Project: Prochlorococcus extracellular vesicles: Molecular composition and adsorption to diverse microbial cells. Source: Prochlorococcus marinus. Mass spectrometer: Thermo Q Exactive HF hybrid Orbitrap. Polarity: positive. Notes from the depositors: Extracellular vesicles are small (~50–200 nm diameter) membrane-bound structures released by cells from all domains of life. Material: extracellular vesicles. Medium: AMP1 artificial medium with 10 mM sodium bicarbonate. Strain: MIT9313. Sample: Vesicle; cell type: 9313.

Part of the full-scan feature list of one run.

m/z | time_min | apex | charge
126.092 | 2.65 | 9.2e4 | -
166.086 | 2.65 | 7.6e4 | -
124.112 | 2.65 | 6.9e4 | -
133.076 | 2.65 | 6.2e4 | -
210.112 | 2.65 | 5.3e4 | -
207.186 | 2.65 | 5.0e4 | -
159.113 | 2.65 | 4.9e4 | -
169.134 | 2.65 | 4.5e4 | -
198.113 | 2.65 | 4.1e4 | -
168.113 | 2.67 | 4.0e5 | -
189.052 | 2.67 | 1.4e5 | -
186.944 | 2.67 | 1.3e5 | -
186.222 | 2.67 | 1.1e5 | -
124.041 | 2.67 | 1.1e5 | -
565.325 | 2.67 | 1.1e5 | -
276.144 | 2.67 | 1.0e5 | -
196.145 | 2.67 | 9.1e4 | -
263.248 | 2.67 | 6.9e4 | -
319.137 | 2.67 | 6.7e4 | -
185.092 | 2.67 | 5.0e4 | -
94.546 | 2.67 | 5.0e4 | -
137.984 | 2.67 | 4.6e4 | -
236.128 | 2.67 | 4.5e4 | -
292.908 | 2.67 | 4.1e4 | -
407.375 | 2.68 | 1.2e5 | -
98.080 | 2.68 | 7.5e4 | -
193.170 | 2.68 | 4.1e4 | -
390.348 | 2.70 | 8.4e4 | -
210.197 | 2.70 | 7.9e4 | -
151.035 | 2.70 | 7.1e4 | -
532.203 | 2.70 | 6.1e4 | -
199.119 | 2.70 | 4.8e4 | -
200.237 | 2.70 | 3.9e4 | -
449.147 | 2.71 | 2.3e5 | -
103.098 | 2.71 | 5.9e4 | -
84.058 | 2.71 | 5.2e4 | -
192.062 | 2.71 | 5.0e4 | -
101.116 | 2.71 | 4.4e4 | -
362.023 | 2.71 | 3.7e4 | -
119.082 | 2.73 | 2.7e5 | -
164.930 | 2.73 | 1.6e5 | -
120.973 | 2.73 | 6.4e4 | -
239.223 | 2.73 | 5.3e4 | -
259.255 | 2.73 | 4.6e4 | -
179.054 | 2.73 | 4.3e4 | -
242.908 | 2.73 | 4.2e4 | -
156.991 | 2.73 | 4.0e4 | -
340.882 | 2.73 | 3.9e4 | -
162.103 | 2.73 | 3.7e4 | -
270.155 | 2.75 | 1.1e5 | -
173.128 | 2.75 | 6.2e4 | -
154.086 | 2.75 | 5.0e4 | -
97.992 | 2.75 | 4.8e4 | -
198.124 | 2.75 | 4.6e4 | -
182.092 | 2.75 | 4.0e4 | -
141.051 | 2.76 | 1.2e5 | -
253.128 | 2.76 | 1.1e5 | -
163.033 | 2.76 | 8.9e4 | -
183.975 | 2.76 | 6.3e4 | -
172.181 | 2.76 | 3.6e4 | -
127.062 | 2.78 | 2.8e5 | -
122.007 | 2.78 | 9.5e4 | -
274.057 | 2.78 | 4.2e4 | -
195.088 | 2.78 | 3.8e4 | -
127.073 | 2.78 | 3.7e4 | -
107.050 | 2.79 | 4.0e4 | -
154.061 | 2.79 | 3.9e4 | -
247.167 | 2.81 | 4.4e4 | -
190.144 | 2.83 | 2.4e5 | 1
226.937 | 2.84 | 5.8e4 | -
354.036 | 2.84 | 4.2e4 | -
128.118 | 2.84 | 4.1e4 | -
161.999 | 2.84 | 3.9e4 | -
120.102 | 2.84 | 3.8e4 | -
187.127 | 2.86 | 4.1e4 | -
296.053 | 2.89 | 3.9e4 | -
202.975 | 2.91 | 4.1e4 | -
91.030 | 2.92 | 5.2e4 | -
537.166 | 2.92 | 4.7e4 | -
129.957 | 2.92 | 3.6e4 | -
341.037 | 2.96 | 5.1e4 | -
141.547 | 2.97 | 6.7e4 | -
106.033 | 2.97 | 6.0e4 | -
199.108 | 2.97 | 3.9e4 | -
172.153 | 2.97 | 3.6e4 | -
240.179 | 3.09 | 2.4e5 | -
266.173 | 3.13 | 3.9e4 | -
167.079 | 3.13 | 3.9e4 | -
383.218 | 3.13 | 3.7e4 | -
154.061 | 3.18 | 3.9e4 | -
265.264 | 3.25 | 3.6e4 | -
112.062 | 3.26 | 9.1e4 | -
209.158 | 3.26 | 4.8e4 | -
84.081 | 3.26 | 4.1e4 | -
192.945 | 3.26 | 3.8e4 | -
208.154 | 3.31 | 4.6e5 | -
124.040 | 3.33 | 5.0e4 | -
143.154 | 3.36 | 1.3e5 | -
107.061 | 3.39 | 4.0e4 | -
237.158 | 3.39 | 3.8e4 | -
